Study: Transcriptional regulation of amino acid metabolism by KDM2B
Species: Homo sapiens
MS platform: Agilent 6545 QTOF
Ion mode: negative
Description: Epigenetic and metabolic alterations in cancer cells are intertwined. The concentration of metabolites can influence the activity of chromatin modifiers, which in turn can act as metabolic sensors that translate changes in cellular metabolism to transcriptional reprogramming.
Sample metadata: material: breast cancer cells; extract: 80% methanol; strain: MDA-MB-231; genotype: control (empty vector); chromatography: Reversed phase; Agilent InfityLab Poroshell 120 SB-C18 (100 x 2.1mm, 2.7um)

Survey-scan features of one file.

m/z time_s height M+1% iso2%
353.0494 605 2.3e7 21 4
421.0374 605 4.2e5 21 9
308.9985 606 4.1e5 - -
171.1017 607 5.3e5 12 -
454.1118 609 1.0e7 22 7
454.1117 627 6.4e5 22 8
298.9430 632 1.6e6 5 -
174.9551 638 7.8e5 - -
454.1118 646 8.9e5 21 8
214.1444 646 6.1e5 12 -
264.9915 646 6.0e5 - -
454.1118 656 1.9e7 22 8
476.0930 656 5.1e5 24 9
201.1126 664 6.8e5 - -
365.1178 666 2.0e6 18 3
201.1126 674 1.9e6 10 -
723.4291 681 1.1e6 37 10
365.1177 683 6.1e5 21 -
341.0043 686 4.5e5 - -
373.0107 693 4.3e5 - -
291.0071 708 4.5e5 - -
228.1601 714 3.5e6 13 1
259.0007 719 3.9e5 - -
256.9854 722 5.8e5 - -
221.0254 727 4.5e5 - -
173.1172 731 5.7e5 - -
215.1282 742 1.7e6 - -
401.0884 744 4.5e5 23 -
357.0616 752 6.1e5 19 -
514.2851 752 1.2e6 28 3
314.9885 753 6.8e5 6 -
251.1284 754 6.1e5 15 -
193.0860 756 1.2e6 12 -
881.5261 758 7.6e5 46 14
251.0923 760 1.0e6 13 -
207.1020 760 9.8e5 12 -
253.1449 766 6.3e5 17 -
310.1636 773 8.2e5 16 -
242.1761 774 3.9e7 14 1
278.1531 774 9.7e5 14 29
881.5258 775 1.9e6 48 16
391.0011 775 3.9e5 - -
374.2455 791 8.2e6 24 3
785.4753 791 5.2e5 47 42
420.2517 792 4.2e7 25 3
410.2224 792 3.5e6 22 31
795.5041 792 4.9e5 46 16
229.1440 799 2.3e6 14 -
309.1712 819 1.1e6 19 2
293.1756 821 1.1e6 18 2
256.1920 825 4.6e5 17 -
315.1818 830 8.0e5 19 3
293.1756 830 7.8e5 22 -
224.0925 831 6.5e5 11 -
194.0817 838 1.1e6 - -
243.1604 849 3.1e6 14 -
405.0985 854 9.3e5 24 -
514.2851 856 8.2e5 30 5
285.1260 863 6.1e5 15 -
270.2074 871 9.1e5 15 -
349.0722 875 1.3e7 22 3
395.0769 875 1.3e6 22 -
179.0091 883 4.3e5 8 -
266.1038 887 4.5e5 - -
327.1641 890 4.1e5 17 -
481.1307 892 4.9e5 34 7
257.1760 892 8.1e5 15 -
365.0666 896 5.0e5 21 -
347.0933 897 1.1e6 23 -
387.2864 899 6.6e5 24 3
277.1811 907 1.0e6 18 -
425.1043 912 2.3e7 28 5
277.0498 912 6.2e5 9 -
277.1920 917 1.0e7 16 1
323.1976 917 1.7e6 20 2
234.1863 917 1.1e6 14 -
313.1697 917 9.4e5 18 32
275.1655 919 9.1e5 17 -
221.1545 929 2.3e6 16 -
271.1916 930 7.9e5 15 -
423.1243 932 9.2e5 29 -
469.0940 935 4.7e5 26 -
363.0884 938 7.0e5 25 -
305.1870 941 1.8e6 17 2
501.1356 941 7.9e5 32 6
174.9551 946 4.2e5 - -
250.1450 957 5.4e5 - -
269.2126 960 1.0e6 17 -
285.2070 963 5.4e5 18 -
271.2276 969 1.1e6 17 2
276.1606 973 4.3e5 - -
265.1480 975 8.1e6 13 4
269.2126 980 3.9e5 17 -
243.1963 984 5.9e5 15 -
271.2276 987 3.9e5 21 -
175.0195 988 3.9e5 - -
269.2125 990 6.2e5 20 -
297.1531 994 1.5e6 16 -
271.2276 996 4.7e5 18 -
269.2126 1005 7.7e5 17 -
377.2002 1006 5.7e5 22 3
271.2276 1007 4.0e5 17 -
309.1738 1009 8.7e5 14 -
257.2122 1015 5.4e5 18 -
297.2430 1019 7.8e5 20 -
279.1635 1019 4.5e5 15 5
269.2126 1021 1.3e6 18 -
299.2594 1021 6.5e5 20 3
353.2005 1027 4.4e5 17 -
190.9277 1032 5.7e5 - -
311.1687 1037 3.1e6 18 4
271.2276 1042 2.5e6 17 1
271.2277 1060 1.1e6 18 1
297.2431 1060 4.6e5 20 -
293.1792 1065 1.9e6 16 5
297.2430 1075 7.9e5 19 -
581.5278 1077 5.3e5 43 -
535.3867 1081 1.8e6 37 9
457.3717 1081 8.3e5 - -
325.1848 1083 2.4e6 - -
549.4008 1085 5.9e5 36 -
326.1879 1085 4.6e5 - -
609.5569 1094 4.1e5 - -
299.2595 1094 2.0e6 17 2
283.2640 1098 9.1e5 18 2
177.0181 1107 6.3e5 - -
176.0218 1113 5.3e5 - -
290.0697 1114 4.0e5 - -
246.0624 1117 5.2e5 - -
191.0337 1118 5.8e5 - -
119.0315 1119 4.8e5 - -
232.0466 1120 2.1e6 - -
174.9551 1120 1.9e6 - -
233.0428 1120 1.7e6 - -
277.0497 1120 1.2e6 - -
275.0576 1120 1.0e6 - -
151.0214 1120 7.6e5 - -
235.0407 1120 7.3e5 - -
131.0123 1121 6.2e5 - -
247.0280 1121 5.2e5 - -
190.0375 1121 4.6e5 - -
188.0388 1121 4.0e5 - -
319.0639 1122 4.4e5 - -
189.0351 1122 4.0e5 - -
204.0167 1123 5.1e6 - -
249.0205 1123 1.5e6 - -
248.0245 1123 1.5e6 - -
231.0500 1123 1.1e6 - -
276.0538 1124 1.7e6 - -
130.0160 1124 4.6e5 - -
205.0132 1125 7.2e6 - -
221.0253 1125 1.1e6 - -
158.0108 1125 9.9e5 - -
234.0448 1125 7.3e5 - -
219.0274 1125 4.3e6 - -
159.0074 1125 1.4e6 - -
320.0608 1125 5.9e5 - -
261.0419 1126 2.5e6 - -
104.0193 1126 1.0e6 - -
218.0308 1127 5.0e6 - -
262.0378 1127 4.1e6 - -
263.0343 1127 2.8e6 - -
217.0344 1127 2.3e6 - -
203.0204 1127 1.3e6 - -
306.0447 1127 1.3e6 - -
260.0455 1127 7.7e5 - -
174.0232 1127 6.7e5 - -
105.0158 1127 2.1e6 - -
220.0289 1127 9.6e5 - -
179.0137 1127 4.2e5 - -
305.0485 1128 8.9e5 - -
304.0525 1129 3.9e5 - -
307.0410 1131 7.4e5 - -
216.0379 1133 5.4e5 - -
505.9880 1193 7.0e5 - -
96.9585 1193 2.7e6 - -
